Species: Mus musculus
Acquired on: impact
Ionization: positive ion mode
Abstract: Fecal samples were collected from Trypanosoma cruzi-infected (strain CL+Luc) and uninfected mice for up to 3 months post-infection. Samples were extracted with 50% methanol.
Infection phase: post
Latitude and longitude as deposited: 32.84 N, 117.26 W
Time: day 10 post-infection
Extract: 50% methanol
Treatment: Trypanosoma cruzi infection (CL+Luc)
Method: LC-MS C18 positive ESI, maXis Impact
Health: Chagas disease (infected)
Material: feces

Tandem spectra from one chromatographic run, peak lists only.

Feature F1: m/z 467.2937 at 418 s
#m/z	Intensity
467.2943	100
465.3004	14
438.2925	7
292.3052	7
465.2548	5
168.9640	5
293.3097	5
411.3612	5
438.7862	4

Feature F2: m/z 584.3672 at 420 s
#m/z	Intensity
584.3657	100
548.3563	29
548.8570	17
131.0746	12
549.3569	5
201.1027	3
581.4404	3
259.1409	3
549.8563	3
103.0815	3
230.1183	2
519.3369	2
582.4393	2
189.1155	2
132.0775	1
327.1766	1
133.0913	1
147.1215	1
117.0968	1
548.2618	1
159.1186	1
243.2176	1
95.0899	1
499.3080	1
189.0823	1
501.9041	1
235.2077	1
260.1474	1
279.2372	1
501.3047	1

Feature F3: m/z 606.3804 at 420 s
#m/z	Intensity
606.3795	100
570.3699	21
570.8700	17
131.0753	15
571.3716	7
603.4015	4
199.0255	4
571.8769	3
259.1404	3
539.2714	2
201.0997	2
132.0788	2
230.1194	2
190.9575	2
217.0359	2
103.0779	2
355.2166	2
337.2375	2
142.9399	1
193.1169	1
385.2231	1
181.0844	1
604.3807	1
557.2791	1
247.1605	1
345.1941	1
572.3662	1
604.3390	1
189.1132	1
355.2667	1
223.1332	1
117.0970	1
154.9394	1

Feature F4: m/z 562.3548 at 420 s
#m/z	Intensity
562.3535	100
526.3425	29
526.8420	16
131.0748	16
527.3450	6
103.0817	3
230.1222	3
201.1007	3
259.1420	2
367.3373	2
117.0964	2
235.2090	2
253.2213	2
135.1212	2
189.1169	2
121.1061	2
217.1989	1
385.3471	1
215.1830	1
527.8522	1
337.2073	1
132.0774	1
288.1694	1
560.3506	1
501.3063	1
223.1300	1
526.7788	1
161.1342	1
355.2193	1
495.2722	1
320.1870	1
349.2069	1

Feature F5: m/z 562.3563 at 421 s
#m/z	Intensity
562.3538	100
526.3429	35
526.8431	22
131.0746	16
527.3486	7
201.0976	4
259.1407	4
230.1196	3
103.0807	2
527.8436	2
117.0970	2
253.2173	2
194.1111	2
172.0819	1
235.2104	1
560.3259	1
189.1172	1
335.1922	1
385.2186	1
81.0370	1
327.1779	1
497.3316	1
247.1587	1
177.1695	1
491.3111	1
254.2211	1
181.0877	1
121.1082	1
559.2947	1
501.3122	1
449.2719	1
509.3109	1

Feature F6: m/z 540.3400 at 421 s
#m/z	Intensity
540.3400	100
504.3303	30
504.8313	16
131.0744	14
505.3340	7
201.1017	4
230.1218	3
103.0803	3
451.4944	3
117.0953	2
259.1458	2
194.1102	2
498.4901	2
505.8389	2
181.0829	2
242.2892	1
133.0895	1
233.1740	1
429.2866	1
461.2732	1
89.0655	1
497.2947	1
132.0771	1
97.0689	1
385.7432	1
499.2520	1
538.3309	1
252.1512	1

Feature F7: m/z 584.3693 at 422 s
#m/z	Intensity
584.3674	100
548.3558	22
548.8580	14
131.0748	8
549.3591	4
201.1017	3
549.8573	2
581.4286	2
117.0957	2
259.1377	2
135.1226	1
403.2361	1
369.3566	1
109.1059	1
519.3376	1
141.0240	1
582.4508	1
230.1212	1
123.1209	1
103.0822	1
111.0846	1
115.0812	1
288.1626	1
106.0661	1
299.1472	1
377.2153	1
89.0633	1
194.1130	1
582.2849	1
133.0906	1
233.1765	1
582.3351	1

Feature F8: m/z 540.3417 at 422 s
#m/z	Intensity
540.3410	100
504.3299	24
504.8321	19
131.0744	8
505.3352	6
230.1203	3
395.4873	3
451.4951	2
117.0930	2
189.1171	2
259.1433	1
103.0784	1
242.2813	1
173.0894	1
194.1103	1
201.1002	1
507.4962	1
288.1653	1
351.1840	1
498.5058	1
89.0650	1
538.2980	1
505.8232	1
475.3138	1
327.1886	1
403.2343	1
511.3388	1

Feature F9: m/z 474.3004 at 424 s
#m/z	Intensity
474.3015	100
438.2881	42
165.0951	21
438.7928	18
439.2966	8
131.0743	6
203.1129	6
151.0801	4
230.1203	4
231.1411	4
205.1258	4
201.0122	3
152.0375	3
223.1288	3
81.0737	3
165.0654	2
139.0277	2
119.0905	2
194.1103	2
177.0972	2
160.0607	2
173.1380	2
246.0324	2
185.1357	2
472.3330	2
281.1546	2
202.1026	2
93.0747	2
121.1079	2
173.0853	2
327.1726	2
228.0185	2
429.2778	2
107.0884	2
147.1234	2
433.2670	2

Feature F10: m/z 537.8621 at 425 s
#m/z	Intensity
504.3321	100
504.8346	69
131.0749	46
117.0960	29
175.1359	27
259.1419	26
361.1870	24
511.3341	23
535.3233	19
419.2259	16
451.4938	14
477.2686	14
534.8605	14
165.0910	13
303.1454	12
511.8246	12
103.0434	11
147.1256	10
489.4940	10

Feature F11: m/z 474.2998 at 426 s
#m/z	Intensity
474.3008	100
438.2900	42
438.7917	17
165.0943	7
439.2958	7
201.1003	7
131.0758	5
191.1089	4
230.1226	4
139.0296	3
121.1057	3
166.1004	3
194.1104	3
181.0862	3
259.1329	3
231.1388	3
205.1254	2
177.0948	2
81.0762	2
93.0766	2
174.0936	2
137.1002	2
151.0803	2
179.1105	2
201.0104	2
109.1058	2
157.1066	2
103.0793	2
327.1822	2
281.1465	2
189.1205	2
123.1181	2
159.1185	2
273.1810	2
180.0767	1
107.0913	1

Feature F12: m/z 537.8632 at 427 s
#m/z	Intensity
504.3332	100
131.0743	46
511.3408	43
184.0788	31
504.8336	30
242.2861	30
419.2245	28
117.0958	27
535.3165	26
477.2650	26
103.0456	22
451.4909	21
361.1824	20
201.1018	18
331.2130	18
511.8428	17
189.0844	14
401.2170	14
233.1829	13
503.3177	13
281.1739	12

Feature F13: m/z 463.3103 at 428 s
#m/z	Intensity
151.0801	100
131.0770	31
165.0958	20
191.1096	10
95.0902	8
152.0809	8
292.3032	7
145.1069	7
205.1277	7
461.2678	6
177.0948	6
139.0783	5
185.1367	5
451.2833	5
447.3002	5

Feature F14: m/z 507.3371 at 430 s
#m/z	Intensity
505.3233	100
504.3002	17
104.1104	14
145.0887	12
487.3161	11
504.7989	9
505.2639	9
375.2045	9
155.0143	9
103.0451	8
491.2805	7
86.1023	7
467.3463	7
131.0743	6
469.3012	6
474.3021	6
107.0902	6
488.3129	6
433.2306	5
93.0764	5
240.0982	5

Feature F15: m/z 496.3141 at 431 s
#m/z	Intensity
496.3135	100
467.3092	4
155.0149	3
467.8130	3
449.2569	2
494.3039	2
389.2123	1
447.2573	1
460.8003	1
460.3067	1
447.2886	1
201.0999	1
493.2946	1
98.9889	1
494.2021	1
116.0747	1
371.2068	1
411.2491	1
117.0963	1
165.0972	1
103.0834	1
184.0784	1
493.3296	1
86.1015	1
149.1382	1
179.1109	1

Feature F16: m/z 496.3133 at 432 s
#m/z	Intensity
496.3145	100
467.3149	4
155.0138	3
467.8136	2
460.7980	2
117.0944	2
460.3058	2
184.0777	1
447.2514	1
104.1132	1
493.2970	1
389.2186	1
135.1242	1
431.2696	1
175.1380	1
461.2982	1
494.2939	1
165.0905	1
252.1300	1
331.2118	1
149.1375	1
355.1887	1

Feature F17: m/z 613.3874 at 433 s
#m/z	Intensity
613.3876	100
577.3760	23
577.8770	17
131.0756	13
578.3770	8
103.0796	5
259.1429	4
230.1221	2
578.8762	2
201.0984	2
577.8165	1
441.3415	1
610.3668	1
81.0380	1
132.0771	1
385.2282	1
611.3088	1
313.2027	1
133.0903	1
279.2390	1
175.1366	1
559.3478	1
142.9422	1
345.1904	1

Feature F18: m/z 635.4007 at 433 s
#m/z	Intensity
635.4001	100
599.3926	22
599.8915	18
131.0745	15
357.2299	6
600.3939	5
375.2392	4
353.2018	4
339.2224	4
335.1909	3
103.0809	3
600.8948	3
633.3896	2
117.0962	2
443.2549	2
632.4537	2
317.1803	1
306.1662	1
363.1977	1
632.3894	1
403.2405	1
259.1415	1
133.0890	1
189.1151	1
223.1351	1
393.2153	1

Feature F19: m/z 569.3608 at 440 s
#m/z	Intensity
569.3610	100
533.3474	5
540.3582	3
117.0950	3
533.8519	2
540.8638	2
535.3091	1
419.2284	1
534.3512	1
103.0448	1
131.0760	1
175.1361	1
313.1977	1
142.9430	1
477.2672	1
165.0926	1
361.1820	1
230.1219	1
95.0915	1
233.1764	1
541.8585	1
147.0686	1
115.0785	1
157.1294	1
303.1452	1

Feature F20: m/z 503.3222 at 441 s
#m/z	Intensity
503.3212	100
467.3098	36
467.8117	22
468.3139	10
131.0756	8
501.3579	5
230.1202	3
201.1010	2
500.3397	2
192.0511	2
389.2545	2
500.3859	2
259.1402	2
223.1299	1
468.8160	1
165.0950	1
327.1837	1
147.1195	1
313.1978	1
451.2755	1
117.0966	1
173.1381	1
122.0348	1
164.0447	1
194.1115	1
157.1066	1
487.3496	1
103.0804	1
385.2231	1

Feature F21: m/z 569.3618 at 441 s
#m/z	Intensity
569.3611	100
533.3541	3
533.8494	3
540.3579	2
361.1840	2
419.2291	2
540.8666	2
142.9453	2
131.0770	1
117.0962	1
477.2604	1
175.1364	1
165.0978	1
535.3066	1
534.3574	1
389.2523	1
255.1575	1
314.2103	1
99.0849	1
103.0430	1
157.1275	1
147.0701	1
157.1051	1
541.3699	1
81.0371	1
87.0475	1

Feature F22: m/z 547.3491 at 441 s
#m/z	Intensity
547.3478	100
511.3385	4
117.0963	3
511.8397	2
487.2855	2
236.0790	2
184.0779	2
433.2443	2
518.3536	2
175.1378	2
375.2020	2
519.3412	1
491.2804	1
317.1555	1
545.3678	1
233.1790	1
523.3274	1
505.3282	1
131.0760	1
371.2412	1
434.2443	1
99.0866	1
518.8505	1
87.0513	1
512.3408	1
389.2494	1
104.1143	1
347.1768	1
447.3035	1
115.0836	1
488.2805	1
149.1358	1
107.0888	1
259.1197	1

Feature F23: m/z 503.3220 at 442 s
#m/z	Intensity
503.3216	100
467.3114	45
467.8134	31
501.3563	20
468.3165	7
131.0754	7
500.3843	3
259.1398	3
230.1182	2
500.3372	2
468.8203	2
447.2926	2
201.1017	2
461.2738	2
129.0761	2
189.1186	2
122.0333	2
181.0826	2
403.2408	2
194.1148	2
236.0789	2
157.1064	2

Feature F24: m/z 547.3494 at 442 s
#m/z	Intensity
547.3486	100
184.0764	4
511.3385	4
433.2423	3
117.0958	2
511.8391	2
518.8475	2
175.1363	2
488.2819	2
317.1603	2
375.2089	2
487.2806	2
518.3500	1
131.0748	1
103.0427	1
519.3386	1
545.3853	1
341.3126	1
491.2879	1
541.3553	1
523.3229	1
429.2874	1
104.1135	1
505.3241	1
236.0772	1
506.3288	1
331.2172	1
512.3421	1
115.0810	1
161.0882	1

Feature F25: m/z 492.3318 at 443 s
#m/z	Intensity
131.0753	100
155.0164	33
103.0826	31
81.0396	25
327.1843	24
489.3389	20
135.1246	20
403.2325	19
165.0980	19
163.1506	18

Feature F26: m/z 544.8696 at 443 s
#m/z	Intensity
511.3339	100
117.0956	82
375.2058	67
487.2798	57
395.4855	52
505.3260	50
317.1540	40
131.0754	38
491.2867	37
543.3215	37
518.3528	35
103.0455	35
233.1786	35
433.2417	34
236.0758	33
99.0864	32
523.3326	32
519.3498	31
451.4931	30
518.8502	30
313.2082	27
230.1225	24
498.4930	24
519.8498	24
501.3240	24
512.8435	23
511.8335	21

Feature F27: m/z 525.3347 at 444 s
#m/z	Intensity
525.3348	100
184.0779	40
104.1134	11
341.3088	8
489.3257	4
496.3345	3
489.8287	3
258.1142	3
342.3132	3
455.3388	2
117.0962	2
496.8405	2
125.0036	2
155.0143	2
175.1352	2
142.9393	2
523.3195	2
506.3567	2
86.1009	2
185.0784	2
99.0858	2
389.2537	1
117.0611	1
131.0748	1
157.1249	1
255.1589	1
389.2087	1
313.2008	1
135.1224	1
145.0883	1

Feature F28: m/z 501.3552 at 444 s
#m/z	Intensity
501.3576	100
467.3093	25
499.3314	22
499.3785	18
467.8098	14
468.3164	4
307.1609	4
201.1002	3
230.1265	2
145.1067	2
165.0911	2
131.0779	2
337.2679	2
498.3391	2
259.1414	2
467.7479	2
160.0673	2
327.1778	2

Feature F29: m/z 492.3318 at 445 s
#m/z	Intensity
131.0757	100
105.0737	55
403.2302	49
155.0126	47
205.1270	46
103.0804	44
490.3401	43

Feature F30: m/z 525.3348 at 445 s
#m/z	Intensity
525.3346	100
184.0768	26
104.1119	6
496.3340	4
447.2605	4
496.8327	3
117.0951	3
455.3350	3
341.3063	3
86.1026	2
117.0606	2
489.3253	2
185.0799	2
175.1374	2
331.1754	1
389.2124	1
389.2553	1
142.9425	1
133.0927	1
505.3100	1
155.0131	1
255.1638	1
489.8296	1
223.1278	1
383.1843	1
87.0502	1
159.1044	1
497.3316	1
506.3030	1
173.0669	1
523.3234	1
165.0919	1
194.1093	1
258.1129	1

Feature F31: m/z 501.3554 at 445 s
#m/z	Intensity
501.3575	100
499.3288	22
467.3085	19
499.3741	15
467.8129	9
131.0750	4
498.3301	3
468.8165	2
467.2387	2
499.2681	2
307.1644	2
230.1208	2

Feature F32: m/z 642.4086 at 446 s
#m/z	Intensity
642.4080	100
469.3675	39
165.0953	27
606.3968	22
131.0752	20
606.9004	16
607.3964	7
470.3728	6
103.0807	4
199.0225	3
166.0978	2
429.3714	2
557.2855	2
189.1167	2
117.0968	2
132.0803	2
639.3926	1
539.2689	1
230.1216	1
403.2264	1
627.3822	1
607.8964	1
609.3956	1
259.1433	1
375.2446	1
133.0871	1
59.0582	1
251.1603	1
277.2230	1
163.1527	1

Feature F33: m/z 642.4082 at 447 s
#m/z	Intensity
642.4096	100
469.3670	33
165.0953	24
606.3967	14
131.0748	13
606.8973	12
470.3707	6
607.4040	6
103.0809	3
199.0266	2
430.3779	2
557.2812	2
429.3764	1
627.3937	1
166.0986	1
639.4047	1
346.2765	1
607.9054	1
132.0761	1
175.1370	1
639.3539	1
539.2686	1
259.1392	1
371.2215	1
115.0821	1
201.0999	1
371.1512	1
377.2249	1
640.4080	1
321.2382	1
389.2523	1

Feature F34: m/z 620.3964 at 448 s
#m/z	Intensity
620.3948	100
584.3853	23
584.8850	10
131.0747	10
353.2002	6
585.3885	6
371.2147	4
103.0803	3
540.0109	2
617.4101	2
477.9804	1
230.1205	1
117.0954	1
259.1446	1
189.1134	1
175.1349	1
403.2332	1
618.3989	1
354.2059	1
555.8677	1
132.0791	1
617.3292	1
201.1017	1
558.0234	1
303.1999	1
327.1763	1
505.3167	1

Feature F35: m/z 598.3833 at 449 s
#m/z	Intensity
598.3826	100
562.3715	21
562.8751	9
131.0754	7
563.3787	4
259.1420	2
117.0965	2
563.8786	2
175.1367	2
103.0813	1
279.2361	1
337.2568	1
230.1179	1
201.0990	1
477.2700	1
297.2481	1
189.1160	1
371.2101	1
569.8883	1
176.1417	1
462.2605	1
595.4045	1
135.1202	1
109.1088	1
233.1755	1
562.3044	1
288.1707	1
385.2139	1
119.0932	1

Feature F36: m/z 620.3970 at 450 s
#m/z	Intensity
620.3952	100
584.3856	14
131.0745	8
584.8851	8
117.0960	5
585.3882	4
353.2028	3
371.2128	3
175.1355	3
591.3794	2
233.1785	1
617.3946	1
540.0012	1
591.8871	1
585.8915	1
372.2098	1
132.0766	1
323.1163	1
230.1164	1
592.3945	1
618.4161	1

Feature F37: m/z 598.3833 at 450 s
#m/z	Intensity
598.3810	100
562.3713	10
562.8737	5
131.0756	4
117.0951	3
563.3754	2
175.1401	2
233.1787	1
313.2002	1
569.8763	1
99.0854	1
419.2253	1
279.2311	1
361.1855	1
596.3380	1
569.3802	1
595.3768	1
157.1256	1
593.3433	1
457.3350	1
125.0998	1
103.0435	1
230.1193	1
157.1059	1
195.1435	1
123.0477	1
255.1584	1

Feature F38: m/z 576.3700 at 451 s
#m/z	Intensity
576.3696	100
540.3591	13
540.8620	8
131.0761	5
541.3602	4
117.0958	3
175.1387	3
573.3581	2
103.0814	2
233.1759	1
313.2040	1
547.3727	1
259.1427	1
115.0790	1
140.0729	1

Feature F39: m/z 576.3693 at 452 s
#m/z	Intensity
576.3684	100
540.3600	6
131.0746	4
117.0967	4
540.8565	3
175.1376	2
547.8672	2
541.3549	2
233.1753	2
547.3617	2
317.1597	1
375.2003	1
99.0852	1
103.0446	1
548.3657	1
540.7914	1
573.3875	1
574.3798	1
161.0809	1
505.3295	1
389.2501	1
255.1619	1
518.6700	1
371.2379	1
157.1257	1
433.2428	1
145.0910	1

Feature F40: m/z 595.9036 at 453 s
#m/z	Intensity
117.0956	100
569.3809	90
175.1351	83
569.8811	59
103.0437	55
562.8782	51
87.0497	49
419.2270	48
361.1818	42
593.3514	40
562.3690	40
477.2649	38
535.3123	38
131.0717	35
592.3939	33
525.3453	32
303.1472	29
371.2424	26
331.2117	22
429.2859	22
157.1091	21
313.2011	21
594.3411	20
563.3696	20
81.0373	19
193.0671	18
99.0839	17
570.3854	17
526.3410	17
255.1598	17
205.1120	17
